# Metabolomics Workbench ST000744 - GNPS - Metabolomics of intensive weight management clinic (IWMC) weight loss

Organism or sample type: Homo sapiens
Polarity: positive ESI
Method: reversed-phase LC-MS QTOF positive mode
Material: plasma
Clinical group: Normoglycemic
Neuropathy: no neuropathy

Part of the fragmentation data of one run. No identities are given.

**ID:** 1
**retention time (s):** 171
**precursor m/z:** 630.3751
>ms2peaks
100.1136|98
119.0859|70
133.0647|17
263.1229|30
397.1989|24
526.2507|18
531.2739|361
570.2639|24
613.4863|18
630.3813|1000
//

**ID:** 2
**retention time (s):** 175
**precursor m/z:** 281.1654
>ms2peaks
149.0223|583
150.0260|826
151.0276|1000
205.0870|44
206.0884|72
207.0919|186
281.1633|305
//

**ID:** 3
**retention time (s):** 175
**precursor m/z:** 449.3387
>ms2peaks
59.0628|256
347.2345|14
431.3636|41
449.3443|1000
//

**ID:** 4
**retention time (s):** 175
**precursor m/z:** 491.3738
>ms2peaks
71.0864|16
89.0610|47
124.0829|18
133.0866|98
177.1111|86
199.1258|17
221.1389|58
362.2194|58
370.7345|40
397.2321|16
431.2552|33
474.3529|31
482.8618|351
483.3663|31
491.3734|1000
//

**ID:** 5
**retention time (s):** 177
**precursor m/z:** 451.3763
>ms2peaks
59.0634|179
88.1127|49
151.1184|42
173.0786|113
284.2644|116
301.1374|90
307.2682|121
317.2870|123
391.1805|34
391.3452|34
405.3793|104
415.3410|158
415.3625|573
416.3537|35
433.3541|208
433.3711|369
433.3930|305
433.4097|269
434.1507|72
434.1678|162
434.2936|72
434.3760|360
451.3786|1000
//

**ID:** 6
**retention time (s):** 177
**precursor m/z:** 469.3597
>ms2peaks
59.0634|28
89.0614|57
133.0864|106
177.1140|62
221.1379|57
313.3072|47
340.2065|105
348.7269|25
357.3368|31
375.3540|52
390.3533|26
406.3699|156
415.3521|20
416.3613|184
434.3717|154
434.3891|34
451.3232|28
451.3588|43
452.3178|21
452.3454|67
452.3824|103
452.4116|21
460.8479|471
469.3593|1000
//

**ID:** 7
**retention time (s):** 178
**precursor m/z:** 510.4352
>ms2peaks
89.0611|59
104.1039|65
104.1130|48
133.0853|116
177.1211|100
184.0729|192
283.1733|240
376.2664|40
449.2472|66
457.4066|77
475.3643|45
475.3861|51
492.3503|138
493.4083|1000
//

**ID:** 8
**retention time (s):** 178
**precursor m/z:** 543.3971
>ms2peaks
59.0627|30
245.1489|30
321.2296|6
321.2553|11
439.2019|18
472.4177|41
490.4355|35
508.4372|105
525.4307|24
525.4523|24
525.4695|19
526.4503|10
541.6004|10
541.6595|10
541.7318|10
543.4015|1000
//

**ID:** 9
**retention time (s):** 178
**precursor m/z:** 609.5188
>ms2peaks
59.0616|63
88.1145|54
205.0911|22
280.2334|39
293.2515|27
294.2554|27
310.2788|96
313.1448|65
313.2797|37
314.1486|28
415.3362|42
433.3470|22
433.3712|33
489.3191|156
549.3602|49
556.4692|25
574.4883|327
591.4683|38
592.5009|404
609.5154|1000
//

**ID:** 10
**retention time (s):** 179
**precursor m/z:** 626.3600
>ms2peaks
88.1126|448
167.0782|50
346.2681|193
348.3250|72
433.3722|1000
501.7811|58
566.3446|154
566.3647|246
573.4557|93
591.4424|126
591.4905|126
608.4388|96
609.4003|532
609.5263|128
//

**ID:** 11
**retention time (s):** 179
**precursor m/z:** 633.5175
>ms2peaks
59.0627|100
88.1116|60
89.1159|16
102.1290|74
103.0882|86
196.0376|13
229.0053|20
353.1976|57
353.2159|11
414.1893|18
435.1592|34
435.1805|81
436.1711|105
491.1985|59
491.2282|15
513.3187|15
531.2619|20
531.2834|10
545.2676|31
546.2599|16
546.2843|47
571.1677|32
616.1682|106
633.5200|1000
//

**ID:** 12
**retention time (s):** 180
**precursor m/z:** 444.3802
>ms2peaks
59.0624|253
185.1186|12
251.1979|11
310.2089|30
324.2435|52
359.2873|17
363.3074|13
381.3717|82
381.3874|13
386.3070|13
390.3999|18
391.3528|13
395.3138|13
395.3451|53
408.3873|111
409.3554|77
426.3991|32
427.3439|18
427.3661|14
427.3734|25
444.3809|1000
//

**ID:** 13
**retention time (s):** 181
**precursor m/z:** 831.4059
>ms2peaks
301.1427|138
553.2539|1000
831.4107|293
//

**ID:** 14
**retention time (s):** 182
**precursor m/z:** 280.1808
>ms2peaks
121.0282|45
122.0318|41
149.0231|990
150.0263|1000
205.0867|63
206.0897|179
//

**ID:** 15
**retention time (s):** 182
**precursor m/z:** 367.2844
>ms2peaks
88.1127|1000
89.1166|346
280.0882|51
322.3059|161
335.2476|48
//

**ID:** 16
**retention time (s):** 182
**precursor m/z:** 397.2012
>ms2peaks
59.0613|324
117.0724|48
118.0871|48
119.0234|388
119.0376|97
119.0850|1000
133.0652|461
135.0792|310
173.0362|234
256.9668|427
263.1274|432
296.1860|306
313.9585|157
365.3133|339
379.3116|259
379.3446|260
//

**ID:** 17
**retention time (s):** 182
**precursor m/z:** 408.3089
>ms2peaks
81.0207|60
113.1309|65
149.0230|1000
164.0953|80
167.0324|218
178.1180|105
192.1360|51
195.1194|74
220.1663|55
221.1758|430
222.1904|89
250.1788|531
266.1690|235
279.1640|156
362.3065|179
391.2842|910
391.3410|298
406.2982|57
408.3071|886
//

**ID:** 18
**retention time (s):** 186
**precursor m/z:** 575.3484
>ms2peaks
59.0630|31
149.0224|381
150.0255|113
161.1326|25
205.0849|238
206.0903|154
279.1586|619
279.2305|25
280.1621|582
296.1848|37
297.1884|49
389.3367|30
403.3534|29
521.4290|27
521.4474|29
539.4520|70
557.4589|424
575.3461|1000
//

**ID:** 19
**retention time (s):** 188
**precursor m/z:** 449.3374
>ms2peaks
59.0619|260
104.9911|45
243.0197|27
307.2378|22
367.2811|445
389.2372|24
389.2636|110
432.3674|47
449.3401|1000
//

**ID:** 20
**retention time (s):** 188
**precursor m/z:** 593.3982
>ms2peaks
59.0594|53
251.0441|78
265.2115|47
277.2122|56
279.2106|44
279.2338|280
280.2282|234
307.1053|136
308.2604|42
339.2484|238
363.1724|860
419.2335|577
435.3418|60
461.3578|72
475.2981|225
475.3182|198
537.2869|89
540.4465|291
557.4630|130
558.4593|954
575.4644|230
575.5020|86
576.3329|86
576.3770|58
576.4233|52
576.4707|1000
//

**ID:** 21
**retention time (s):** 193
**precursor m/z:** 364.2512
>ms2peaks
255.2599|95
323.2250|1000
327.2885|57
328.2901|51
329.2951|720
341.2325|43
346.3022|75
347.3067|461
//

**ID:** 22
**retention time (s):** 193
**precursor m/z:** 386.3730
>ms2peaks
59.0627|704
326.2241|66
351.3730|31
369.3580|73
386.3734|1000
//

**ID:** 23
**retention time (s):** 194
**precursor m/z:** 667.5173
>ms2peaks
309.2076|137
323.2261|136
341.2344|13
383.2489|38
607.3872|8
607.4940|173
667.5164|1000
//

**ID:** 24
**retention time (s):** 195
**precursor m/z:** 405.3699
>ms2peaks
323.2253|1000
345.2152|114
364.2566|84
405.3714|530
//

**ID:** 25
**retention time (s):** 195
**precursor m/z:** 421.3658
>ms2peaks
59.0621|6
112.9984|25
169.0255|101
231.0228|6
309.2142|9
326.0447|12
338.1964|12
339.2036|31
361.1579|7
380.2375|6
403.3260|5
403.3552|19
421.3617|1000
//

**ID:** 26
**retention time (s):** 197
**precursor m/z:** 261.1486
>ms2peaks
54.9883|239
98.9767|1000
99.9785|479
139.9977|312
141.0010|209
141.0377|70
158.9962|259
159.0323|438
160.0002|522
160.0275|222
200.0234|166
200.0625|124
201.0408|166
220.0653|130
220.1026|174
226.1548|88
//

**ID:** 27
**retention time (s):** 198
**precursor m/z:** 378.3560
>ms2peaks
83.0875|75
85.1049|46
89.0613|62
100.1128|657
133.0855|109
149.0236|40
151.0969|207
179.1273|114
257.9737|79
361.3360|1000
//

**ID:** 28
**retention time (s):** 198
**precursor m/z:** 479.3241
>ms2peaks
59.0625|199
88.1127|912
89.1157|208
479.3282|1000
//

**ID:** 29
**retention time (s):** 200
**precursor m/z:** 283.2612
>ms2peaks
55.0564|164
80.9756|50
95.0897|108
96.9469|245
102.9720|225
114.9603|1000
140.0675|131
151.0269|272
171.0251|289
173.1277|146
181.0915|298
196.1030|620
225.1809|249
227.0836|334
247.2459|174
265.2148|270
265.2527|360
//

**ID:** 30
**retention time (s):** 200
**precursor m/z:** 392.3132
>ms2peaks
149.0228|1000
150.0263|482
167.0320|133
168.0369|62
279.1588|41
280.1619|73
//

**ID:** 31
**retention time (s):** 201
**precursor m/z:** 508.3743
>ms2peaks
88.1129|409
118.0888|355
118.1211|169
161.1342|31
219.1788|18
450.3247|103
491.3855|54
508.3748|1000
//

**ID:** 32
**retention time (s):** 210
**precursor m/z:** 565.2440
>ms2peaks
59.0620|33
175.1409|14
177.1096|18
193.0480|16
215.1418|45
223.0535|83
241.0600|14
279.1143|80
301.1355|19
397.0643|17
440.8844|18
453.1251|107
478.1919|14
487.3452|18
502.9324|25
503.1344|17
504.8589|14
505.0516|24
505.2682|27
505.3677|19
509.1809|305
509.4065|34
512.4341|22
521.1647|17
521.4000|15
529.4639|15
529.5023|46
546.9116|31
547.4142|33
547.4435|43
547.4985|102
547.9113|23
548.3342|35
548.4297|18
548.4530|18
565.2488|1000
//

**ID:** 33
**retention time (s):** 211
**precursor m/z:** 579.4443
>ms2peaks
301.1405|1000
561.4856|134
579.4363|638
//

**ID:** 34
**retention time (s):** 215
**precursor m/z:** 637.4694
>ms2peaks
59.0623|31
89.0595|12
133.0846|17
177.1093|19
239.0650|8
265.1667|6
337.0206|18
341.0881|7
341.3431|6
385.3689|9
393.0871|19
413.2678|8
469.1076|8
494.3066|6
502.8101|12
517.3282|10
525.1870|34
573.5065|8
575.8767|7
577.3615|8
577.4245|9
579.4233|10
579.4335|6
581.2433|123
601.3889|8
601.4230|36
602.5137|14
619.4253|11
619.5070|6
620.4290|8
620.4900|6
628.9592|74
629.4536|12
637.4672|1000
//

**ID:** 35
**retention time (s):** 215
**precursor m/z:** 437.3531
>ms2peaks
217.0519|112
235.0642|46
261.0411|427
377.1289|1000
377.2521|54
391.3126|60
392.2823|49
401.3412|70
402.3268|54
419.3677|215
420.3776|252
437.3554|550
//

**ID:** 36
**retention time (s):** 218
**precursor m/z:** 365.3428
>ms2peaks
67.0556|69
79.0515|15
81.0721|30
83.0838|15
88.1132|48
109.1003|256
123.1193|42
137.1346|26
149.0183|33
230.1533|25
239.2377|34
279.1576|109
320.2919|130
320.9125|29
320.9473|39
330.2507|40
347.3227|20
365.3409|1000
//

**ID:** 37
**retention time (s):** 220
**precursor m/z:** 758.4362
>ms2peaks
88.1122|64
184.0720|683
281.0644|39
367.2525|53
414.2757|47
698.8914|35
741.4222|36
758.4379|1000
//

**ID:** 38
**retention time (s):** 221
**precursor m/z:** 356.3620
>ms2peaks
59.0638|1000
88.1135|77
149.0262|100
253.1442|213
279.2291|69
298.3106|249
321.2766|74
321.3057|295
324.2840|148
338.3353|151
339.2853|341
339.3315|736
356.3602|970
//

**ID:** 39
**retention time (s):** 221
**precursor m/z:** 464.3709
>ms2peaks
74.0978|336
165.0901|130
181.0265|104
423.3231|360
429.3640|93
447.2880|1000
447.3815|66
464.3765|756
//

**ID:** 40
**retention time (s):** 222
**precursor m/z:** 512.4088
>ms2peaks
88.1137|183
89.0625|24
102.1247|26
133.0877|41
155.0685|21
177.0882|203
177.1112|40
211.1719|25
238.9575|39
239.1419|13
282.2799|29
327.2032|225
351.1279|24
351.2469|24
351.2618|21
379.3565|25
427.3560|18
430.2383|56
430.2578|47
434.3259|62
452.3493|45
459.4084|36
459.4283|36
477.2222|65
477.3640|37
477.3949|19
477.4207|59
477.4466|28
494.2982|57
494.3688|19
495.2667|19
495.3633|94
495.4065|120
495.4214|35
495.4489|76
512.4111|1000
//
